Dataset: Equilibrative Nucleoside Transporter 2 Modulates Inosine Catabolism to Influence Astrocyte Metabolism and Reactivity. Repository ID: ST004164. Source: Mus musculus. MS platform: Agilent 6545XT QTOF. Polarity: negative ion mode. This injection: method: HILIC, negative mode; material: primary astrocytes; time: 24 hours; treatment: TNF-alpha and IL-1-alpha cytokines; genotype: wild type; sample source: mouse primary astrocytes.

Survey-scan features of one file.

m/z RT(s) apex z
80.9 88 9.6e2 -
344.0 89 8.7e2 -
80.0 90 6.0e2 -
71.0 90 3.7e2 -
124.0 90 2.4e3 -
239.0 91 1.4e4 1
208.0 91 4.2e2 -
130.0 92 1.8e3 -
134.0 101 2.5e3 -
141.0 103 1.2e3 -
112.1 106 4.4e2 -
165.0 106 3.8e2 -
121.0 108 1.2e3 -
217.0 108 3.9e2 -
135.0 110 1.1e3 -
119.0 110 5.9e2 -
233.0 112 4.7e2 -
198.0 112 7.4e3 1
92.9 112 2.1e3 -
135.0 112 1.5e3 -
94.9 112 1.1e3 -
166.0 112 8.4e2 -
146.0 112 8.0e2 -
88.0 112 7.4e2 -
257.9 112 7.4e2 -
237.0 112 6.3e2 -
258.9 113 3.7e3 1
200.0 113 2.4e3 -
181.0 113 6.1e2 -
199.0 113 1.3e3 -
234.0 113 5.5e2 -
236.0 113 3.8e2 -
97.0 114 1.5e3 -
199.0 124 7.6e2 -
203.0 126 5.3e2 -
97.0 126 4.3e2 -
258.9 126 3.9e3 1
257.9 126 8.0e2 -
130.9 126 3.6e2 -
85.0 127 3.9e3 -
92.9 127 1.6e3 -
146.0 127 1.2e3 -
232.9 127 6.6e2 -
67.0 127 6.1e2 -
98.9 127 2.0e5 -
100.9 127 4.7e4 -
83.0 127 1.3e4 -
94.9 127 1.2e3 -
175.1 128 4.9e2 -
118.0 128 5.6e2 -
157.0 129 1.1e3 -
160.8 129 4.9e2 -
219.0 130 4.6e2 -
162.8 130 4.1e2 -
164.1 133 5.2e2 -
89.0 135 7.4e2 -
355.1 139 7.0e2 -
260.1 141 4.3e3 1
216.1 141 2.1e3 -
159.1 141 1.4e3 -
218.1 143 1.4e3 -
154.9 144 4.4e2 -
141.0 144 6.7e2 -
65.0 145 5.3e2 -
130.1 146 1.5e3 -
72.0 147 9.9e2 -
140.0 149 4.2e2 -
214.0 149 5.3e4 1
197.0 149 1.7e3 -
199.0 149 5.3e2 -
127.0 149 3.8e2 -
453.0 149 3.7e2 -
117.0 150 8.4e2 -
134.1 150 7.1e2 -
451.0 150 5.4e2 -
236.0 150 4.5e2 -
151.0 152 4.1e3 -
334.1 152 1.2e3 -
328.0 152 7.7e2 -
108.0 152 4.2e2 -
219.0 153 1.7e3 -
148.0 153 1.6e3 -
212.0 153 1.3e3 -
237.1 154 2.7e3 -
128.0 155 7.6e3 -
146.0 155 4.6e2 -
84.0 155 3.7e2 -
77.0 156 1.5e3 -
165.0 157 1.2e3 -
121.0 158 4.1e3 -
173.0 159 5.9e2 -
77.0 159 1.8e3 -
59.0 160 5.0e2 -
124.0 162 2.7e4 -
287.0 162 3.7e2 -
126.0 164 1.1e3 -
249.0 164 1.3e3 -
190.0 166 4.4e2 -
146.0 167 1.2e3 -
271.0 168 1.9e3 -
249.0 171 1.5e3 -
352.1 173 1.9e3 -
59.0 173 1.1e3 -
141.0 173 7.2e2 -
206.0 174 3.9e2 -
180.1 175 5.2e2 -
173.0 176 6.1e2 -
116.1 178 6.8e2 -
67.0 178 4.3e2 -
271.0 180 2.0e3 -
237.1 180 6.8e2 -
128.0 182 3.9e3 -
124.0 183 9.9e4 1
249.0 183 2.6e3 -
80.0 183 3.6e4 1
146.0 185 3.9e2 -
67.0 187 3.8e2 -
173.0 187 4.7e2 -
217.0 188 1.7e3 -
201.0 189 1.2e3 -
114.1 189 9.2e2 -
181.1 190 8.1e2 -
154.9 192 8.5e2 -
187.1 192 4.3e2 -
173.0 192 1.2e3 -
135.0 195 5.5e2 -
95.0 196 7.3e2 -
119.0 198 3.1e3 -
294.9 198 9.7e2 -
141.0 198 2.5e3 -
392.9 198 1.7e3 -
159.0 198 7.3e2 -
490.9 199 1.3e3 -
115.0 199 1.1e3 -
742.8 199 4.2e2 -
492.9 199 4.1e2 -
394.9 199 5.8e2 -
310.9 200 2.3e3 -
840.7 200 3.8e2 -
408.9 200 3.7e3 1
506.9 200 3.1e3 -
588.8 200 2.8e3 -
688.8 200 2.3e3 -
590.8 200 1.1e3 -
606.9 200 7.9e2 -
312.9 200 4.9e2 -
686.8 201 4.7e3 1
784.8 201 3.8e3 1
786.8 201 1.9e3 -
604.9 201 1.9e3 -
508.9 201 1.0e3 -
882.8 201 2.4e3 1
1080.7 201 1.1e3 1
886.8 201 4.1e2 -
788.8 201 3.9e2 -
884.8 202 1.4e3 -
980.7 202 2.8e3 1
982.7 202 2.2e3 1
1078.7 202 1.2e3 1
1178.7 202 6.3e2 -
1176.7 203 5.6e2 -
690.8 203 4.9e2 -
1276.7 204 4.1e2 -
61.0 204 5.3e2 -
157.0 205 3.7e5 -
646.9 205 4.8e4 1
59.0 206 1.7e5 -
648.9 206 1.5e4 -
650.9 206 1.6e3 -
355.9 207 8.1e2 -
255.0 207 2.4e4 -
845.8 207 9.5e2 -
746.8 208 1.2e4 1
158.0 208 9.2e3 -
744.8 209 3.1e4 1
159.0 209 1.6e4 1
1038.8 209 2.7e3 -
354.9 210 1.3e4 -
1186.7 210 4.6e2 -
352.9 210 9.7e4 -
842.8 212 1.6e4 1
450.9 212 9.4e4 1
1041.8 212 5.7e2 -
1088.8 212 4.5e2 -
846.8 213 1.3e3 -
1187.7 213 3.8e2 -
844.8 213 7.2e3 -
257.0 213 2.5e3 -
452.9 214 1.7e4 1
353.9 214 4.3e3 -
552.9 214 1.0e3 -
940.8 215 6.5e3 1
990.8 215 4.6e2 1
1040.8 215 2.0e3 -
943.8 216 6.2e2 -
1138.8 216 9.9e2 1
1136.8 216 8.7e2 1
454.9 217 1.3e3 -
256.0 217 1.2e3 -
1039.8 217 9.0e2 -
